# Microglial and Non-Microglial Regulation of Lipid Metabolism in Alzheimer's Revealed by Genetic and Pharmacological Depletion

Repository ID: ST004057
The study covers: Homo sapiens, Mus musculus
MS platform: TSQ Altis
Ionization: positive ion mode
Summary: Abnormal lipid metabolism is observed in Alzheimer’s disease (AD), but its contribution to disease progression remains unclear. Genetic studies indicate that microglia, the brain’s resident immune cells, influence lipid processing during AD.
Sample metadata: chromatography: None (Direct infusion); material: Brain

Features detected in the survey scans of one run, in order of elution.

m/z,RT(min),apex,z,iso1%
733.8,1.00,4.0e5,-,-
922.4,1.00,3.9e5,-,-
727.9,1.00,3.6e5,-,-
653.8,1.00,3.5e5,-,-
727.0,1.00,3.3e5,-,-
730.9,1.00,4.7e5,-,-
992.5,1.00,3.5e5,-,-
882.1,1.00,3.0e5,1,74
914.2,1.00,3.0e5,-,-
967.4,1.00,2.7e5,-,-
828.5,5.04,4.8e5,-,-
932.1,5.06,3.4e5,-,-
603.5,5.06,3.0e5,-,-
806.8,5.07,4.8e5,-,-
875.9,5.07,3.1e5,-,-
776.6,5.08,6.7e5,-,-
647.9,5.08,2.8e5,-,-
649.0,5.08,2.8e5,-,-
656.0,5.11,3.1e5,-,-
747.8,5.12,3.4e5,-,-
660.5,5.12,2.9e5,-,-
939.6,5.14,4.0e5,-,-
893.5,5.15,5.0e5,-,-
919.6,5.15,2.9e5,-,-
659.2,5.15,2.7e5,-,-
908.6,5.15,2.7e5,-,-
642.5,5.16,3.6e5,-,-
633.5,5.16,3.6e5,-,-
645.0,5.16,3.2e5,-,-
658.3,5.16,3.1e5,-,-
601.0,5.18,3.7e5,-,-
864.3,5.18,3.5e5,-,-
896.0,5.18,3.1e5,-,-
746.0,5.19,3.9e5,-,-
748.7,5.19,3.8e5,-,-
958.4,5.19,3.6e5,-,-
961.6,5.19,3.5e5,-,-
640.1,5.19,3.1e5,-,-
987.5,5.20,4.6e5,1,62
691.0,5.20,3.0e5,-,-
629.7,5.20,3.0e5,-,-
893.8,5.20,2.9e5,-,-
602.7,5.22,3.1e5,-,-
941.6,5.23,5.0e5,-,-
715.5,5.24,3.7e5,-,-
662.8,5.24,2.8e5,-,-
922.5,5.26,3.3e5,-,-
876.7,5.26,3.2e5,-,-
954.6,5.26,3.0e5,-,-
896.8,5.26,3.0e5,-,-
726.2,5.26,2.9e5,-,-
912.8,5.26,2.8e5,-,-
709.7,5.27,3.4e5,-,-
827.2,5.27,3.1e5,-,-
732.1,5.27,2.7e5,-,-
613.6,5.28,4.7e5,-,-
966.5,5.28,3.1e5,-,-
880.7,5.28,2.9e5,-,-
608.5,5.28,2.8e5,-,-
632.7,5.28,2.8e5,-,-
636.8,5.31,3.7e5,-,-
878.3,5.31,3.1e5,-,-
868.6,5.32,3.4e5,-,-
721.1,5.32,2.9e5,-,-
699.8,5.34,3.3e5,-,-
803.9,5.34,3.0e5,-,-
949.6,5.34,2.8e5,-,-
777.6,5.35,4.4e5,-,-
822.2,5.35,3.7e5,-,-
970.1,5.35,3.0e5,-,-
708.9,5.35,3.0e5,-,-
657.3,5.36,4.6e5,-,-
620.0,5.36,3.2e5,-,-
638.7,5.36,3.2e5,-,-
644.7,5.36,3.2e5,-,-
858.9,5.36,2.8e5,-,-
640.2,5.38,3.2e5,-,-
890.8,5.38,2.7e5,-,-
752.3,5.39,5.0e5,-,-
604.6,5.39,3.4e5,-,-
640.5,5.39,3.3e5,-,-
726.1,5.39,3.1e5,-,-
898.3,5.39,2.7e5,-,-
886.5,5.40,3.2e5,-,-
646.1,5.40,2.8e5,-,-
698.1,5.40,2.7e5,-,-
633.2,5.42,3.9e5,-,-
676.4,5.42,2.9e5,-,-
870.2,5.42,2.9e5,-,-
952.1,5.42,2.9e5,-,-
644.0,5.42,2.8e5,-,-
867.5,5.43,4.7e5,-,-
701.6,5.43,4.2e5,-,-
684.5,5.43,3.5e5,-,-
653.6,5.43,3.4e5,-,-
688.6,5.43,3.4e5,-,-
649.2,5.44,3.4e5,-,-
857.5,5.44,3.1e5,-,-
642.5,5.46,4.6e5,-,-
779.0,5.46,3.5e5,-,-
